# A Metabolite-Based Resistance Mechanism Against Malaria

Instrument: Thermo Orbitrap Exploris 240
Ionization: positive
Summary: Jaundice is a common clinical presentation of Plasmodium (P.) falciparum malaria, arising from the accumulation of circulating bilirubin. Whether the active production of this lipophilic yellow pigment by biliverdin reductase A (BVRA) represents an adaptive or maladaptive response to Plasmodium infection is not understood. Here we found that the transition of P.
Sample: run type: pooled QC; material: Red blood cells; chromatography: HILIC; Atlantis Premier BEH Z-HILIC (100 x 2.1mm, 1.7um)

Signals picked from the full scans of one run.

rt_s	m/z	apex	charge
929	798.2624	4.6e5	-
929	125.9859	4.1e5	-
929	723.3354	2.8e5	-
929	842.9988	2.5e5	-
929	721.5254	2.5e5	-
929	796.0516	2.2e5	-
929	893.5859	2.2e5	-
929	758.3991	2.1e5	-
929	838.2758	2.0e5	-
929	794.4179	1.8e5	-
929	755.1991	1.7e5	-
929	836.2209	1.4e5	1
929	758.1502	1.3e5	-
929	849.0537	1.3e5	3
929	846.3841	1.2e5	-
930	185.9830	4.3e5	-
930	798.4203	4.1e5	-
930	844.7185	3.1e5	-
930	887.9965	3.0e5	-
930	896.5835	2.6e5	-
930	841.9997	2.1e5	-
930	800.4708	1.8e5	-
930	765.4534	1.8e5	-
930	802.2072	1.8e5	-
930	887.8793	1.7e5	-
930	688.5012	1.5e5	-
930	756.7002	1.4e5	-
930	857.1671	1.4e5	-
930	802.4729	1.3e5	-
931	850.1681	2.9e5	-
931	796.5259	2.1e5	-
931	759.7519	1.9e5	-
931	893.7592	1.8e5	-
931	795.1564	1.6e5	-
931	837.4398	1.5e5	-
931	792.9953	1.1e5	-
931	151.0962	1.1e5	-
932	805.7401	2.8e5	-
932	794.5253	2.3e5	-
932	758.3498	2.1e5	-
932	795.9464	1.7e5	-
932	896.3484	1.7e5	-
932	886.4078	1.5e5	-
932	886.5259	1.4e5	-
932	892.7030	1.3e5	-
932	754.9973	1.2e5	-
932	882.5759	1.1e5	-
933	892.0568	4.3e5	-
933	893.7002	2.4e5	-
933	846.6622	2.4e5	-
933	839.7762	2.1e5	-
933	793.5769	1.4e5	-
933	845.7725	1.2e5	-
933	892.5879	8.4e4	-
934	797.5273	4.5e5	-
934	890.1166	2.4e5	-
934	892.3515	1.9e5	-
934	896.7603	1.4e5	-
934	887.0570	1.2e5	-
934	892.5282	1.1e5	-
935	798.4735	3.8e5	-
935	798.6308	2.6e5	-
935	800.3129	2.3e5	-
935	889.4100	2.1e5	-
935	887.9380	2.0e5	-
935	813.1094	1.9e5	-
935	794.3133	1.7e5	-
935	805.4227	1.6e5	-
935	885.7973	1.5e5	-
935	846.4395	1.5e5	-
935	758.0503	1.5e5	-
935	837.0515	1.3e5	-
935	845.8291	1.2e5	3
936	794.9972	3.2e5	-
936	723.2398	3.1e5	-
936	796.6842	2.9e5	-
936	798.8405	2.8e5	-
936	839.3319	2.7e5	-
936	885.4639	2.2e5	-
936	755.1490	1.7e5	-
936	758.7004	1.5e5	-
936	802.5241	1.5e5	-
936	888.5254	1.4e5	-
936	844.9400	1.3e5	-
936	845.9969	1.0e5	-
937	794.7879	4.0e5	-
937	842.0542	2.7e5	-
937	802.3658	2.0e5	-
937	837.8300	1.3e5	-
937	797.7887	2.8e5	-
937	842.8881	2.4e5	-
937	794.1024	2.4e5	-
937	321.6996	2.3e5	-
937	894.5253	1.6e5	1
937	758.4993	1.6e5	-
937	885.3495	1.4e5	-
938	844.1633	3.3e5	-
938	805.6877	2.9e5	-
939	298.1867	5.2e5	-
939	759.7021	3.4e5	-
939	800.2604	3.2e5	-
939	885.6332	3.2e5	-
939	721.5731	2.7e5	-
939	757.7517	2.6e5	-
939	840.8880	2.2e5	-
939	887.4082	2.2e5	-
939	895.6440	2.2e5	-
939	795.8945	1.8e5	-
939	845.7188	1.5e5	-
939	896.2910	1.5e5	-
939	794.4717	1.4e5	-
940	846.8858	3.3e5	-
940	858.2259	3.2e5	-
940	882.4086	2.1e5	-
940	896.5821	1.9e5	-
940	836.3873	1.8e5	-
940	858.1697	1.8e5	-
940	805.8450	1.7e5	-
941	795.4194	3.4e5	-
941	888.3492	3.0e5	-
941	839.6086	2.8e5	-
941	794.2619	2.4e5	-
941	839.4418	2.3e5	-
941	888.8210	2.0e5	-
941	792.9968	2.0e5	-
941	848.8282	1.1e5	-
942	796.4736	4.4e5	-
942	794.0499	3.1e5	-
942	721.5254	2.7e5	-
942	794.1556	2.6e5	-
942	837.2196	1.6e5	-
942	895.5833	1.5e5	-
942	836.4986	1.5e5	-
943	799.6841	3.4e5	-
943	756.5000	3.3e5	-
943	813.0582	2.8e5	-
943	892.4106	2.4e5	-
943	850.5586	2.3e5	-
943	797.7363	2.0e5	-
943	487.2125	1.8e5	-
943	886.6437	1.6e5	-
943	800.4714	1.5e5	-
944	889.5865	4.5e5	-
944	795.9984	4.0e5	-
944	844.2178	2.7e5	-
944	846.7742	2.6e5	-
944	797.6833	2.2e5	-
944	846.4953	1.8e5	-
944	887.8207	1.8e5	-
944	802.1529	1.1e5	-
945	892.3514	4.6e5	-
945	798.9453	3.7e5	-
945	793.1546	2.6e5	-
945	892.2933	2.6e5	-
945	758.1007	2.4e5	-
945	896.4674	2.4e5	-
945	837.2753	2.0e5	2
945	886.2300	2.0e5	-
945	843.1099	1.9e5	-
945	849.9999	1.3e5	-
946	838.1640	5.9e5	-
946	894.1730	4.0e5	-
946	846.7191	3.8e5	-
946	798.7370	2.9e5	-
946	805.7411	2.7e5	-
947	839.5534	5.2e5	-
947	840.1653	5.0e5	-
947	688.5469	4.2e5	-
947	885.5756	4.1e5	-
947	759.1504	4.1e5	1
947	796.5783	3.4e5	-
947	799.9968	3.3e5	-
947	888.9393	3.2e5	-
947	805.5291	3.2e5	-
947	795.5255	2.9e5	-
947	857.1670	2.8e5	-
947	795.9463	2.8e5	-
947	887.4663	2.8e5	-
947	794.2078	2.6e5	-
947	805.7931	2.6e5	-
947	795.4724	2.3e5	-
947	892.8203	2.3e5	-
947	756.6502	1.9e5	-
948	889.7638	6.5e5	-
948	805.6882	4.6e5	-
948	838.0529	4.3e5	-
948	838.1082	4.1e5	2
948	885.5194	4.1e5	-
948	888.2916	4.0e5	-
948	891.5274	3.4e5	1
948	841.9992	3.2e5	-
948	798.5788	3.2e5	-
948	805.4767	3.1e5	-
948	795.1028	3.1e5	-
948	88.5738	2.1e5	-
948	888.7641	2.1e5	-
948	98.9744	2.0e5	-
948	836.4421	1.9e5	-
948	800.4206	1.7e5	-
948	836.6641	1.6e5	-
